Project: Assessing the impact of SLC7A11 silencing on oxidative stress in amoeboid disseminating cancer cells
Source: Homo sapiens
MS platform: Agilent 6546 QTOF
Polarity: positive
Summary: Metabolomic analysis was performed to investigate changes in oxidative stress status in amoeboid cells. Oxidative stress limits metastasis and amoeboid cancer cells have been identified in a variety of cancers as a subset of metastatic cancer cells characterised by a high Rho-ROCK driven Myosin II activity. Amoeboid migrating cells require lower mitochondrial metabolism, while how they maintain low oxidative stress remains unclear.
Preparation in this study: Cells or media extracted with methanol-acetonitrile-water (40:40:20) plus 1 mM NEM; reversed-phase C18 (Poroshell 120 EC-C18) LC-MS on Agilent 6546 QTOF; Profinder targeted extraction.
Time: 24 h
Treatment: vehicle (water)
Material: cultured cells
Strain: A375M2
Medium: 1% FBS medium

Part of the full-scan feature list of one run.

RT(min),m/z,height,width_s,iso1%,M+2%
4.75,285.069,7.2e3,7,-,-
4.75,154.035,7.1e3,7,-,-
4.75,135.002,6.2e3,9,-,-
4.75,609.889,6.1e3,8,-,-
4.77,389.965,3.4e4,6,13,-
4.77,376.892,2.8e4,191,-,-
4.77,220.018,1.8e4,6,-,-
4.77,411.946,1.7e4,6,12,-
4.77,134.044,1.5e4,7,-,-
4.77,170.012,1.3e4,6,-,-
4.77,396.894,1.1e4,16,-,-
4.77,255.133,1.1e4,24,-,-
4.77,242.000,8.6e3,8,-,-
4.77,433.928,8.6e3,6,-,-
4.77,565.927,8.4e3,7,-,-
4.77,427.913,8.0e3,7,-,-
4.77,214.011,7.3e3,6,-,-
4.77,373.084,6.5e3,6,-,-
4.77,116.034,6.0e3,5,-,-
4.77,389.049,5.6e3,5,-,-
4.79,176.055,6.2e3,7,-,-
4.79,587.909,5.9e3,8,-,-
4.80,123.055,1.5e4,12,-,-
4.84,196.916,9.8e3,18,-,-
4.84,453.317,8.5e3,19,35,-
4.87,150.054,3.5e4,9,-,-
4.87,230.890,1.1e4,193,-,-
4.87,372.870,9.3e3,174,-,-
4.89,204.122,2.8e4,12,16,-
4.89,102.925,2.7e4,177,-,-
4.89,122.060,7.0e3,9,-,-
4.89,102.943,6.8e3,131,-,-
4.90,394.851,5.8e3,129,-,-
4.90,314.878,5.5e3,64,-,-
4.92,396.259,3.1e4,26,21,5
4.92,121.050,1.7e4,76,-,-
4.92,210.131,1.0e4,19,-,-
4.94,590.802,9.1e3,148,-,-
4.95,610.806,8.1e3,119,-,-
4.95,396.883,7.6e3,20,-,-
4.95,444.799,5.8e3,90,-,-
4.99,352.908,2.0e4,14,-,-
4.99,200.929,1.6e4,212,-,-
5.00,154.965,2.8e4,10,-,-
5.00,314.950,1.1e4,14,26,35
5.02,110.975,2.6e4,16,-,-
5.02,368.875,2.0e4,15,-,-
5.02,240.921,5.9e3,40,-,-
5.04,588.823,9.8e3,181,-,-
5.04,354.886,8.1e3,14,-,-
5.04,270.975,6.5e3,10,-,-
5.04,550.864,5.5e3,32,-,-
5.05,412.861,3.0e4,197,-,-
5.05,136.024,6.9e3,16,-,-
5.05,626.771,5.6e3,76,-,-
5.07,363.968,6.4e3,14,-,-
5.09,102.054,2.4e4,14,-,-
5.10,104.052,3.4e4,13,-,-
5.15,922.006,1.0e4,81,24,-
5.15,241.079,6.8e3,30,-,-
5.17,396.887,9.1e3,11,22,-
5.20,140.950,1.2e4,126,-,-
5.22,574.833,5.7e3,61,-,-
5.24,626.772,5.8e3,29,-,-
5.25,374.915,9.5e3,127,-,-
5.25,574.843,5.7e3,25,-,-
5.27,374.903,1.8e4,170,-,-
5.27,112.050,7.2e3,38,-,-
5.27,226.897,6.1e3,33,-,-
5.29,376.905,6.5e3,5,-,-
5.32,428.828,2.4e4,178,-,-
5.32,410.817,5.8e3,64,-,-
5.34,342.896,7.4e3,18,-,-
5.34,406.853,6.2e3,181,-,-
5.35,398.874,1.7e4,205,-,-
5.37,214.927,1.7e4,42,-,-
5.37,414.839,1.5e4,189,-,-
5.37,288.971,7.3e3,13,28,42
5.37,348.912,6.4e3,15,-,-
5.39,126.936,1.2e4,71,-,-
5.40,304.949,1.4e4,17,-,-
5.40,326.930,1.1e4,15,-,-
5.40,128.985,7.6e3,14,-,-
5.42,552.855,8.5e3,180,-,-
5.42,118.947,6.1e3,42,-,-
5.47,304.988,6.0e3,23,-,-
5.50,252.072,9.4e3,29,-,-
5.50,492.978,6.6e3,26,-,-
5.50,508.942,5.9e3,26,-,-
5.52,273.062,1.1e4,26,-,-
5.52,158.968,8.0e3,191,-,-
5.52,640.941,6.7e3,24,-,-
5.52,198.962,6.2e3,31,-,-
5.54,273.038,2.6e4,23,30,24
5.54,218.910,6.4e3,81,-,-
5.54,662.920,5.6e3,22,-,-
5.55,464.979,3.2e4,25,17,11
5.55,486.960,1.2e4,27,-,-
5.55,450.991,1.0e4,27,-,-
5.55,470.994,7.0e3,26,26,-
